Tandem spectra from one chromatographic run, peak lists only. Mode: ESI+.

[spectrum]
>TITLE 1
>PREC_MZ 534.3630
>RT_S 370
Peak	Peak m/z	Abund
1	99.0435	5
2	227.2007	100
3	228.2034	18
4	523.3480	4
5	525.8436	27
6	526.3431	18
7	526.8467	8
8	528.3203	13
9	528.8180	10
10	531.8624	9
11	532.3513	5
12	534.3563	69

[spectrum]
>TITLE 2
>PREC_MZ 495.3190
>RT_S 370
Peak	Peak m/z	Abund
1	227.2009	100
2	228.2042	20
3	484.2954	28
4	484.7957	14
5	485.2945	6
6	492.2820	5
7	492.8075	40
8	493.3078	20
9	493.8093	10

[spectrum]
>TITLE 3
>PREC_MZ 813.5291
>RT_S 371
Peak	Peak m/z	Abund
1	227.2005	100
2	228.2035	14
3	813.5189	26

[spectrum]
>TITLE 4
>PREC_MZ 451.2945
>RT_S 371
Peak	Peak m/z	Abund
1	177.1126	5
2	183.1749	6
3	195.1268	4
4	227.2005	100
5	228.2039	16
6	440.2670	13
7	440.7709	7
8	441.2705	7
9	448.2513	4
10	448.7811	12
11	449.2840	8
12	449.7826	5

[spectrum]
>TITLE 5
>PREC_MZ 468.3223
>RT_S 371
Peak	Peak m/z	Abund
1	133.0887	5
2	177.1135	5
3	227.2008	100
4	228.2046	12
5	255.2273	6
6	261.1337	4
7	349.1898	4
8	451.2878	6
9	457.8043	5
10	459.8040	26
11	460.3047	16
12	460.8064	9
13	462.2809	36
14	462.7798	14
15	463.2801	6
16	465.8248	4
17	468.3185	32

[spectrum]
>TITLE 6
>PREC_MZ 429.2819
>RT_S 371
Peak	Peak m/z	Abund
1	133.0869	4
2	177.1111	6
3	183.1747	8
4	227.2005	100
5	228.2052	21
6	229.2086	5
7	260.1075	4
8	331.1679	4
9	338.1942	4
10	418.2586	10
11	418.7538	7
12	419.2588	7
13	426.2400	15
14	426.7403	7
15	427.2354	13
16	427.2669	7

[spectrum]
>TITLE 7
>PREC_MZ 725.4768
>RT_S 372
Peak	Peak m/z	Abund
1	227.2005	100
2	228.2038	14
3	725.4669	20

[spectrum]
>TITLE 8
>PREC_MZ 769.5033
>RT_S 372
Peak	Peak m/z	Abund
1	227.2007	100
2	228.2035	17
3	255.2328	5
4	287.1524	4

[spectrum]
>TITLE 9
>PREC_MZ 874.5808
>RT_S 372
Peak	Peak m/z	Abund
1	130.8685	3
2	137.0604	3
3	227.2003	77
4	228.2071	15
5	229.2041	3
6	233.0490	4
7	255.2317	3
8	256.2342	6
9	283.1856	3
10	361.1155	4
11	395.9581	4
12	405.1375	4
13	468.1263	4
14	553.2458	4
15	703.4066	4
16	744.4180	4
17	791.4697	6
18	792.4668	7
19	792.7168	4
20	797.9648	4
21	799.3527	4
22	804.4872	4
23	819.1302	3
24	845.5197	4
25	849.0962	4
26	854.9401	5
27	857.5487	11
28	858.5579	10
29	859.5546	4
30	870.5284	5
31	870.5832	6
32	871.0227	7
33	871.5211	6
34	871.5828	8
35	872.5837	5
36	874.5737	100

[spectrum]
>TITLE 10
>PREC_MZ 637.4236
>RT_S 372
Peak	Peak m/z	Abund
1	133.0827	5
2	177.1115	8
3	227.2010	100
4	228.2043	25
5	255.2340	8
6	305.1592	7
7	487.3249	6
8	593.3873	4
9	630.9419	5
10	637.4158	16

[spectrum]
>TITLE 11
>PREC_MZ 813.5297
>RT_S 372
Peak	Peak m/z	Abund
1	99.0454	6
2	111.0426	6
3	133.0885	6
4	177.1119	12
5	214.9931	7
6	227.2015	100
7	228.2057	27
8	229.2104	11
9	233.0703	11
10	255.2317	22
11	277.1077	8
12	284.0494	6
13	287.1641	8
14	297.0415	6
15	303.0613	7
16	331.1652	8
17	349.1865	10
18	415.2886	7
19	448.2198	7
20	481.2701	7
21	487.3434	7
22	522.3444	9
23	569.3307	8
24	716.9625	6
25	737.9391	6
26	747.4456	16
27	748.4658	8
28	752.9587	6
29	763.3983	9
30	779.4504	7
31	791.0104	6
32	801.9404	6
33	809.4711	9
34	809.5251	6
35	810.4437	18
36	813.5206	27

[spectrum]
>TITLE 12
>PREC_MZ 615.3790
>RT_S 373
Peak	Peak m/z	Abund
1	171.1413	20
2	175.0922	23
3	195.1269	16
4	227.2033	35
5	229.2073	16
6	252.1736	19
7	255.2316	100
8	256.2336	50
9	265.1578	18
10	287.1404	17
11	294.1667	20
12	298.6747	20
13	299.2619	16
14	331.8094	16
15	349.1751	18
16	384.1941	23
17	389.3396	18
18	415.2520	16
19	417.2396	17
20	420.8903	21
21	475.3027	18
22	476.2871	17
23	481.2581	19
24	496.3090	17
25	520.8186	16
26	525.3338	20
27	541.9637	20
28	547.3087	16
29	548.2114	16
30	569.8525	16
31	570.3255	19
32	581.7697	16
33	596.9844	20
34	601.7382	18
35	610.0293	17
36	610.3719	20

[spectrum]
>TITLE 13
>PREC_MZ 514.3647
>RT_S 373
Peak	Peak m/z	Abund
1	102.0677	8
2	133.0868	10
3	177.1100	6
4	221.1442	5
5	227.2003	100
6	228.2033	16
7	292.1345	5
8	307.1683	5
9	428.2609	7
10	495.3901	10
11	497.4066	6
12	503.8324	5
13	504.3285	10
14	504.7690	5
15	504.8718	6
16	505.8451	18
17	505.9579	5
18	506.3504	13
19	506.8466	8
20	507.3045	4
21	507.8199	5
22	508.3202	20
23	508.8342	7
24	509.1515	5
25	512.3472	23
26	512.4145	26
27	512.8397	7
28	514.3597	70

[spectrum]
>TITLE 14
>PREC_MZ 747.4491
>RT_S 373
Peak	Peak m/z	Abund
1	113.0647	5
2	139.0553	5
3	177.1125	7
4	188.0957	5
5	195.0686	5
6	217.1029	5
7	227.2005	20
8	228.1975	7
9	255.2310	9
10	259.1256	6
11	277.0943	5
12	331.1774	7
13	393.2108	5
14	460.2661	5
15	531.9803	6
16	547.2783	13
17	554.4388	5
18	588.1794	5
19	594.3287	5
20	597.8672	5
21	634.5820	6
22	659.4015	7
23	663.7064	6
24	668.2368	5
25	689.8660	5
26	707.0050	5
27	716.9037	5
28	717.2658	5
29	724.4292	5
30	730.5027	7
31	735.4351	6
32	742.6667	6
33	743.5034	9
34	744.5073	15
35	744.9031	9
36	747.4506	100

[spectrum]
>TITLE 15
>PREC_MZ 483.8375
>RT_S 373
Peak	Peak m/z	Abund
1	102.0697	5
2	177.1116	8
3	182.0536	6
4	227.2011	100
5	228.2029	17
6	254.1392	8
7	265.1686	5
8	269.1287	5
9	275.8366	5
10	291.7303	5
11	321.1941	5
12	392.7408	6
13	411.9002	6
14	435.2332	5
15	451.7750	5
16	468.3542	6
17	472.7921	6
18	476.8403	35
19	477.3419	9
20	477.8417	6
21	479.3292	11
22	480.8064	6
23	481.2614	7
24	481.3074	6
25	481.7640	6
26	482.2325	5
27	483.8351	20

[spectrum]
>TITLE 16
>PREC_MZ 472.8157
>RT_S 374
Peak	Peak m/z	Abund
1	133.0836	6
2	227.2014	100
3	228.2061	17
4	229.2077	4
5	461.8174	15
6	462.3159	8
7	462.8161	9
8	464.3002	22
9	464.8035	12
10	465.2956	5
11	470.3325	12
12	470.8333	10

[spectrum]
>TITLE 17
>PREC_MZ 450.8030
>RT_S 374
Peak	Peak m/z	Abund
1	174.0751	5
2	183.1713	6
3	188.1038	5
4	221.1365	5
5	227.2007	100
6	228.2052	19
7	333.1893	5
8	439.8083	15
9	440.3113	6
10	440.8133	9
11	442.2854	26
12	442.7840	20
13	448.8216	5
14	450.7964	25

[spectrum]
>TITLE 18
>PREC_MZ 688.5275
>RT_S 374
Peak	Peak m/z	Abund
1	133.0866	9
2	153.0470	5
3	155.1026	5
4	177.1142	7
5	189.0419	8
6	227.2006	10
7	228.2056	5
8	244.1249	7
9	255.2319	46
10	256.1800	5
11	256.2355	15
12	277.0993	9
13	301.2675	7
14	327.2907	5
15	330.8575	5
16	341.2627	6
17	377.2231	7
18	587.3021	5
19	628.4714	5
20	650.3901	5
21	650.8617	6
22	661.4034	6
23	667.8615	5
24	671.4942	34
25	672.4252	7
26	672.4937	9
27	672.9194	7
28	675.3995	5
29	680.0991	5
30	680.9491	11
31	681.4433	10
32	681.9407	7
33	682.4239	5
34	683.4163	24
35	683.7385	7
36	688.5215	100

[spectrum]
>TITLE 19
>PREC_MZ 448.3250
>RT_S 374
Peak	Peak m/z	Abund
1	133.0838	6
2	177.1147	5
3	183.1760	7
4	199.0996	5
5	199.1240	5
6	212.1456	5
7	221.1361	6
8	227.2005	100
9	228.2054	19
10	250.0501	4
11	258.1791	4
12	276.1569	4
13	367.7458	4
14	377.2131	6
15	431.2955	5
16	439.8043	15
17	440.3080	9
18	440.8058	6
19	442.2832	32
20	442.4447	4
21	442.7817	16
22	446.2851	10
23	446.7892	7
24	448.3250	18

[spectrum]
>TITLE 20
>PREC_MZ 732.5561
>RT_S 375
Peak	Peak m/z	Abund
1	133.0837	22
2	177.1121	21
3	214.1630	6
4	217.1029	10
5	221.1376	13
6	227.2004	100
7	228.2032	39
8	255.2329	63
9	256.2359	10
10	265.1703	10
11	283.1721	9
12	284.1800	7
13	305.1517	7
14	309.1894	7
15	359.2835	6
16	360.2809	9
17	397.2340	8
18	421.3104	7
19	422.3435	7
20	427.2484	6
21	437.2336	9
22	598.2026	6
23	634.9274	6
24	715.5281	21
25	716.4738	8
26	716.5326	12
27	716.9489	9
28	717.9633	7
29	724.9690	23
30	725.4717	15
31	725.9801	15
32	727.4448	15
33	727.9460	23
34	728.4302	9
35	729.5033	21
36	730.5142	12

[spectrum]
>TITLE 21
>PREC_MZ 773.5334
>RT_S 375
Peak	Peak m/z	Abund
1	133.0847	9
2	177.1122	10
3	227.2007	100
4	228.2025	16
5	255.2329	17
6	271.2309	5
7	359.2792	8
8	397.2370	4
9	759.5547	6
10	768.9944	7
11	769.9920	4
12	773.5262	20

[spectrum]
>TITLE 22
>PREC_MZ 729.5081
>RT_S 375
Peak	Peak m/z	Abund
1	133.0837	6
2	177.1126	5
3	227.2007	100
4	228.2036	15
5	255.2338	8
6	359.2790	5

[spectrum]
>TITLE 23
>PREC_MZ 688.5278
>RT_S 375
Peak	Peak m/z	Abund
1	133.0847	13
2	177.1126	10
3	211.2029	4
4	227.2007	100
5	228.2050	19
6	255.2314	33
7	257.2537	5
8	265.1628	6
9	301.2819	5
10	309.1886	7
11	353.2142	4
12	359.2826	7
13	671.4926	9
14	672.4267	5
15	680.9459	8
16	681.4431	4
17	685.4704	11
18	686.4838	18
19	688.5213	61

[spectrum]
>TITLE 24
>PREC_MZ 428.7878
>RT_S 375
Peak	Peak m/z	Abund
1	189.0650	10
2	196.0835	9
3	205.0991	9
4	216.0790	10
5	227.2002	100
6	228.2035	19
7	298.1700	9
8	309.2092	6
9	315.1515	10
10	327.3377	8
11	342.8183	8
12	353.2141	8
13	365.2569	10
14	367.1630	8
15	376.8799	9
16	397.2410	13
17	405.2016	9
18	406.3671	9
19	415.2563	8
20	417.7929	5
21	418.2888	9
22	419.7859	10
23	420.2775	23
24	420.7723	8
25	421.2613	6
26	426.2271	8

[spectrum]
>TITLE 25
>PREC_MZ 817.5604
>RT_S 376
Peak	Peak m/z	Abund
1	133.0863	9
2	171.1376	16
3	177.1116	16
4	190.0450	11
5	191.0824	9
6	205.0223	11
7	227.2006	100
8	228.2027	25
9	229.2027	10
10	251.0416	12
11	255.2321	74
12	257.2441	14
13	321.1409	10
14	393.2135	19
15	411.7552	13
16	503.2502	11
17	505.7793	9
18	630.7918	11
19	679.3688	11
20	736.4387	9
21	744.6732	9
22	751.4742	12
23	752.2881	9
24	752.4844	11
25	767.4268	9
26	779.9428	16
27	793.8930	10
28	803.5681	20
29	804.5625	11
30	813.0137	21
31	813.4545	12
32	813.5289	21
33	814.0214	19
34	814.5504	11
35	815.9955	15
36	817.5483	20

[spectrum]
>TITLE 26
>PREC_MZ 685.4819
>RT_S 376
Peak	Peak m/z	Abund
1	133.0852	6
2	177.1138	5
3	227.2007	100
4	228.2040	21
5	255.2299	11
6	271.2254	5
7	309.1918	5
8	671.5009	10
9	672.4196	6
10	680.9468	6
11	685.4760	15

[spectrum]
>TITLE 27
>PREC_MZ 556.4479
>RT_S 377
Peak	Peak m/z	Abund
1	117.0913	9
2	124.0812	9
3	131.0701	14
4	133.0866	21
5	171.1367	13
6	177.1134	19
7	188.1039	10
8	211.2081	17
9	221.1350	13
10	227.2009	77
11	228.2007	16
12	255.2322	38
13	256.2368	12
14	272.2066	9
15	283.1856	10
16	301.2791	11
17	316.1793	9
18	316.6956	10
19	327.2046	9
20	328.8646	10
21	371.2306	16
22	372.2295	14
23	374.6945	9
24	396.1876	11
25	415.1833	9
26	489.9341	10
27	515.2710	10
28	533.2744	9
29	539.4159	74
30	540.4214	21
31	541.4165	10
32	551.9839	11
33	554.3949	15
34	554.9025	10
35	556.4415	100

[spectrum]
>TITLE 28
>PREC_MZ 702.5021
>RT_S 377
Peak	Peak m/z	Abund
1	133.0840	6
2	148.9718	4
3	151.0929	5
4	162.9950	5
5	177.1127	11
6	197.1202	5
7	221.1316	7
8	226.1861	5
9	227.1999	100
10	228.2053	26
11	229.2011	4
12	237.1487	5
13	243.1193	7
14	245.0669	5
15	247.9793	5
16	255.2310	50
17	256.2346	6
18	259.0549	5
19	271.2231	4
20	338.1989	4
21	345.2996	4
22	414.1666	4
23	417.1945	5
24	428.2225	4
25	472.3205	4
26	612.9576	5
27	632.0397	5
28	684.2996	5
29	685.4734	15
30	686.4768	19
31	691.3931	5
32	694.4590	5
33	699.4618	9
34	700.4780	9
35	700.5364	8
36	702.4996	80

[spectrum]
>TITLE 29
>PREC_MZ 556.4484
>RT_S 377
Peak	Peak m/z	Abund
1	109.1014	9
2	133.0852	18
3	166.0884	9
4	177.1116	23
5	188.0982	11
6	195.0989	9
7	211.2078	14
8	221.1384	12
9	222.1349	9
10	227.2002	100
11	228.2042	14
12	243.1629	9
13	254.1454	12
14	255.2314	77
15	256.2350	14
16	257.2456	17
17	283.1730	13
18	301.2695	14
19	334.1927	11
20	350.3497	9
21	371.2231	13
22	393.2190	16
23	440.7416	9
24	451.3605	14
25	479.2373	15
26	492.2817	9
27	495.8435	11
28	527.6187	11
29	539.3005	10
30	539.4164	98
31	540.4123	18
32	543.3340	11
33	551.3226	10
34	553.3987	15
35	554.3879	11
36	554.4202	9

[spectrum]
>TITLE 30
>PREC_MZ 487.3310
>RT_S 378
Peak	Peak m/z	Abund
1	111.1145	26
2	133.0867	100
3	155.1000	24
4	166.0909	28
5	177.1104	37
6	184.8755	29
7	199.1246	27
8	224.0324	26
9	227.2001	36
10	243.1553	39
11	255.2382	26
12	256.2402	25
13	263.1476	28
14	272.1931	35
15	274.1844	25
16	276.1434	30
17	283.1618	26
18	288.8878	24
19	291.7299	25
20	294.1970	27
21	317.2296	27
22	328.1722	24
23	335.7682	27
24	343.2227	25
25	358.7689	28
26	384.2360	78
27	395.7266	26
28	395.7597	24
29	396.2358	24
30	396.7333	25
31	407.3328	26
32	476.8430	45
33	477.8585	24
34	479.3183	39
35	480.8228	25

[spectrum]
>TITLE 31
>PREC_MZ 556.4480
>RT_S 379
Peak	Peak m/z	Abund
1	111.0443	13
2	133.0892	32
3	155.0629	12
4	161.1120	11
5	166.0909	13
6	177.1166	18
7	210.0829	13
8	211.2076	27
9	221.1417	24
10	227.2021	69
11	228.2047	30
12	239.1448	11
13	255.2325	35
14	256.2369	21
15	261.1347	13
16	301.2697	17
17	318.1829	14
18	323.2315	12
19	349.1821	14
20	371.2242	33
21	380.6750	13
22	397.2126	12
23	418.2387	12
24	429.9439	11
25	435.2345	12
26	469.9340	11
27	473.8988	12
28	481.2670	13
29	486.8270	12
30	539.4159	100
31	540.4203	32
32	541.4092	25
33	544.9943	11
34	553.3932	16
35	554.4121	12

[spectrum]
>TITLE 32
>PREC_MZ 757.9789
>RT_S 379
Peak	Peak m/z	Abund
1	109.1003	5
2	133.0862	11
3	177.1127	6
4	255.2314	100
5	256.2351	16
6	437.2320	5
7	481.2621	4
8	647.4408	6
9	691.4089	4
10	716.4221	4
11	746.9780	10
12	749.4590	5
13	749.9562	5
14	755.4927	50
15	755.9970	36
16	757.9691	64

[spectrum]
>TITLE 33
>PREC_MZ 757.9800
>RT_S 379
Peak	Peak m/z	Abund
1	133.0861	7
2	171.1385	7
3	177.1123	5
4	255.2325	100
5	256.2336	14
6	746.9859	5
7	749.4578	7
8	755.4941	51
9	755.9972	39
10	757.9709	83

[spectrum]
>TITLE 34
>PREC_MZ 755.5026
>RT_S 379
Peak	Peak m/z	Abund
1	131.0686	4
2	133.0848	16
3	157.0972	4
4	171.1379	7
5	175.0956	4
6	177.1134	9
7	240.1433	5
8	255.2310	100
9	256.2350	33
10	257.2389	5
11	261.1393	5
12	305.1569	4
13	331.1751	8
14	419.2231	5
15	548.7277	4
16	553.2639	7
17	569.3161	5
18	619.3064	6
19	691.4584	5
20	730.3696	4
21	733.3843	5
22	736.4106	4
23	746.9750	6
24	747.4862	8
25	747.9724	6
26	749.9609	6
27	753.4785	8
28	755.4950	98

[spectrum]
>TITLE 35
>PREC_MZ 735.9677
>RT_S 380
Peak	Peak m/z	Abund
1	119.0505	4
2	133.0850	10
3	171.1368	5
4	177.1102	6
5	211.2074	5
6	221.1343	5
7	243.1230	4
8	255.2300	100
9	256.2350	21
10	287.1465	6
11	331.1695	7
12	349.1858	8
13	481.2603	9
14	567.2873	7
15	694.4272	5
16	713.4161	5
17	724.9666	9
18	725.4623	7
19	725.9664	5
20	727.4454	5
21	727.9426	6
22	732.4663	5
23	732.5474	28
24	733.4856	47
25	733.5489	17
26	733.9828	33

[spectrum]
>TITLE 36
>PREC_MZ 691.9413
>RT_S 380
Peak	Peak m/z	Abund
1	133.0868	14
2	177.1144	8
3	255.2315	100
4	256.2356	25
5	481.2720	4
6	555.2953	6
7	680.9414	10
8	681.4423	4
9	683.4185	5
10	683.9244	6
11	684.4284	4
12	688.5169	16
13	689.4594	38
14	689.5195	12
15	689.9603	32

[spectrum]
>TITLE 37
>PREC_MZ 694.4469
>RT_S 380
Peak	Peak m/z	Abund
1	95.0520	8
2	111.0449	4
3	133.0869	10
4	155.0728	5
5	177.1113	6
6	195.1255	5
7	199.0930	11
8	206.1194	5
9	227.2008	17
10	255.2322	100
11	256.2336	18
12	320.7486	5
13	481.2534	7
14	565.2860	5
15	577.3228	5
16	589.8098	4
17	647.3055	5
18	647.4326	4
19	650.3803	5
20	655.6480	5
21	658.9509	5
22	664.3820	5
23	667.8559	4
24	681.4479	5
25	683.4174	20
26	683.9282	12
27	684.4257	7
28	690.4700	8
29	690.9835	7
30	691.3984	14
31	691.7551	5
32	691.9318	56
33	692.4334	65
34	692.9292	24

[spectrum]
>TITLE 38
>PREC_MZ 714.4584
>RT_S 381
Peak	Peak m/z	Abund
1	131.0709	5
2	133.0852	19
3	137.0626	6
4	171.1391	4
5	173.0800	4
6	225.1070	6
7	255.2323	100
8	256.2336	21
9	261.1288	4
10	287.1436	6
11	300.2157	5
12	375.1970	8
13	421.2326	5
14	437.2380	6
15	526.3015	5
16	559.3854	4
17	565.2884	4
18	585.2703	4
19	604.4084	4
20	653.3392	5
21	691.4097	5
22	697.9464	4
23	698.3929	4
24	702.9564	10
25	704.4660	5
26	705.9306	7
27	711.4652	38
28	711.9697	29
29	712.4675	27
30	714.4496	52

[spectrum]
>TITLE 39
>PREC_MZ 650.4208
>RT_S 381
Peak	Peak m/z	Abund
1	111.0455	9
2	117.0933	5
3	119.0505	5
4	123.0710	5
5	133.0852	10
6	135.0867	5
7	155.0654	4
8	171.1392	4
9	177.1165	5
10	222.1409	5
11	227.2025	8
12	228.2029	5
13	239.1553	4
14	255.2319	100
15	256.2310	20
16	267.1718	5
17	287.1526	7
18	331.1757	5
19	332.1786	6
20	467.7473	5
21	509.3395	5
22	562.3781	5
23	626.3994	6
24	632.3198	5
25	634.6566	4
26	639.3931	8
27	639.8978	11
28	646.4890	9
29	646.8976	5
30	646.9407	8
31	647.5060	9
32	647.9056	24
33	648.4062	21
34	648.9114	16

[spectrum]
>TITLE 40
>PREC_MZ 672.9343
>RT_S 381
Peak	Peak m/z	Abund
1	95.0481	6
2	133.0868	15
3	177.1129	16
4	255.2309	100
5	256.2378	41
6	287.1491	7
7	288.1518	8
8	375.2004	9
9	553.2873	12
10	585.9438	6
11	587.4078	6
12	644.2944	6
13	650.4506	7
14	652.5718	7
15	655.9536	8
16	660.4217	10
17	661.9114	20
18	662.4149	8
19	666.3925	8
20	669.4066	14
21	669.4555	13
22	669.9193	39
23	670.4197	46
24	670.9293	27
25	671.4321	26

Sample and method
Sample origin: Homo sapiens
MS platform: maXis
Preparation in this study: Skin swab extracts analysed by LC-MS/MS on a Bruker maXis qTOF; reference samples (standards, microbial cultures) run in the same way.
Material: skin swab
Data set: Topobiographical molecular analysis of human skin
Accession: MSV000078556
